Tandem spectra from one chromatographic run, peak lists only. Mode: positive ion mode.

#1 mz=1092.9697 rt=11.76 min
177.164:7 347.273:1 444.375:3 537.446:6 603.513:2 629.529:1 771.721:4 793.685:11 797.736:1 819.694:10 925.804:2 1075.942:27 1092.974:100

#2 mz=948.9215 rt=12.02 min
88.114:5 577.517:13 601.519:14 603.532:58 605.551:7 647.634:21 649.518:26 649.648:100 651.532:7 675.663:78 931.770:15 931.905:15 948.911:96

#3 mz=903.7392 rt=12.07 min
602.523:6 603.534:53 604.538:100 606.553:5 886.794:6

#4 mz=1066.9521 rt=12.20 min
177.164:15 269.226:2 321.258:5 347.274:3 365.321:2 537.446:11 603.514:6 657.562:4 669.561:3 793.685:49 1049.925:28 1066.951:100

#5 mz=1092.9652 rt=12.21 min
121.101:1 137.133:1 177.163:7 269.227:1 321.257:3 347.273:1 361.290:1 365.318:1 401.321:1 405.352:1 413.318:1 537.444:5 603.512:2 629.530:2 643.542:1 657.558:1 669.560:1 683.575:1 793.680:13 819.699:14 1075.938:15 1092.967:100

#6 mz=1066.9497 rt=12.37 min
177.164:11 269.227:4 347.274:4 399.304:1 401.321:2 405.353:3 413.320:1 537.445:12 603.513:13 617.527:2 643.543:2 655.545:2 657.559:3 669.558:2 793.684:33 899.783:4 925.802:1 1049.925:36 1066.949:100

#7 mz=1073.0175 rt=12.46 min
549.487:3 577.519:20 603.535:2 773.738:23 799.753:25 801.769:2 827.786:2 1055.991:2 1073.015:100

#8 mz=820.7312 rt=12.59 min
184.073:4 473.327:1 521.456:18 523.474:7 547.472:24 549.489:28 575.503:19 577.515:4 603.529:4 635.377:3 733.562:2 743.618:4 761.589:1 761.629:1 762.596:11 785.655:1 803.564:1 803.678:3 803.712:1 820.736:100

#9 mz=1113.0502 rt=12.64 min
603.533:24 813.766:39 1096.024:4 1113.047:100

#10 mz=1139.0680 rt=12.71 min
601.517:11 603.533:1 629.549:6 811.755:2 813.768:4 839.783:18 841.798:13 1122.038:5 1139.065:100

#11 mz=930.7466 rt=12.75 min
603.534:52 605.548:4 629.549:7 630.553:7 631.563:100 633.579:6 913.820:7 930.751:66

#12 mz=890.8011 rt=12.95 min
59.064:1 575.505:1 577.518:5 589.518:2 590.520:2 591.534:27 603.535:15 605.540:2 617.513:2 617.545:4 789.616:1 805.557:2 808.582:6 832.582:4 873.770:3 890.805:100

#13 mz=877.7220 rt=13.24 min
577.518:54 578.521:100 603.533:28 604.536:65 860.774:4 877.716:19

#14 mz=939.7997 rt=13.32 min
59.063:4 823.674:1 854.575:1 854.725:2 857.598:1 879.737:8 881.755:20 939.812:100

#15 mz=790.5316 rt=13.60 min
184.073:5 605.546:3 649.518:41 747.495:7 790.535:100

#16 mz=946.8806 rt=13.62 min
59.064:1 88.114:12 311.242:1 599.506:2 600.513:1 601.519:13 623.512:1 625.512:1 647.506:3 647.594:1 649.510:3 929.758:3 946.871:100

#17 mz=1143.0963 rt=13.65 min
577.518:13 603.537:2 605.549:6 841.799:7 843.814:22 869.831:16 1126.072:1 1143.098:100

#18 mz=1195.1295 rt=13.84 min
601.518:14 629.547:1 869.828:1 895.844:17 897.861:15 1178.100:4 1195.127:100

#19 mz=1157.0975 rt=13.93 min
577.518:66 605.551:35 633.580:4 827.790:4 855.818:38 857.831:100 883.844:90 1140.087:7

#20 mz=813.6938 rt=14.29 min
184.073:100 185.076:5 628.535:15

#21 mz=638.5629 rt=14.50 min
339.290:98 603.535:100 621.311:11 621.542:11 638.572:61

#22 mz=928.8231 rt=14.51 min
601.520:9 603.534:7 605.549:3 607.562:1 627.535:3 628.530:2 629.548:21 631.567:8 655.564:1 911.807:6 928.830:100

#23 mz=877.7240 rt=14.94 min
577.520:55 578.522:100 603.534:29 604.535:68 860.780:4 877.715:39

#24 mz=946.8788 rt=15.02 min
59.064:1 88.114:13 599.509:1 601.520:13 603.531:1 625.518:1 647.502:3 649.517:3 929.756:3 946.872:100

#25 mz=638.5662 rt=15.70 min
339.290:100 341.308:5 603.534:100 621.306:10 621.543:10 638.572:65

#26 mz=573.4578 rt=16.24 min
59.063:23 513.173:2 513.189:3 522.287:2 573.463:100

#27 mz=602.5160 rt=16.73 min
88.113:36 133.090:1 416.253:3 417.259:5 525.216:3 537.256:2 602.508:100

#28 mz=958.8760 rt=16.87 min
74.099:1 100.113:3 102.129:3 603.531:3 631.569:3 659.591:5 676.539:1 821.485:1 941.792:1 958.875:100

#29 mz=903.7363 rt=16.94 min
602.521:5 603.534:50 604.537:100 606.551:5 886.796:6 903.726:36

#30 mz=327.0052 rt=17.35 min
80.976:7 98.985:100 152.063:18 153.070:7 174.992:64 215.026:19 224.976:7 227.083:4 228.093:10 233.037:10 251.000:68 251.048:11 266.991:31 327.008:100

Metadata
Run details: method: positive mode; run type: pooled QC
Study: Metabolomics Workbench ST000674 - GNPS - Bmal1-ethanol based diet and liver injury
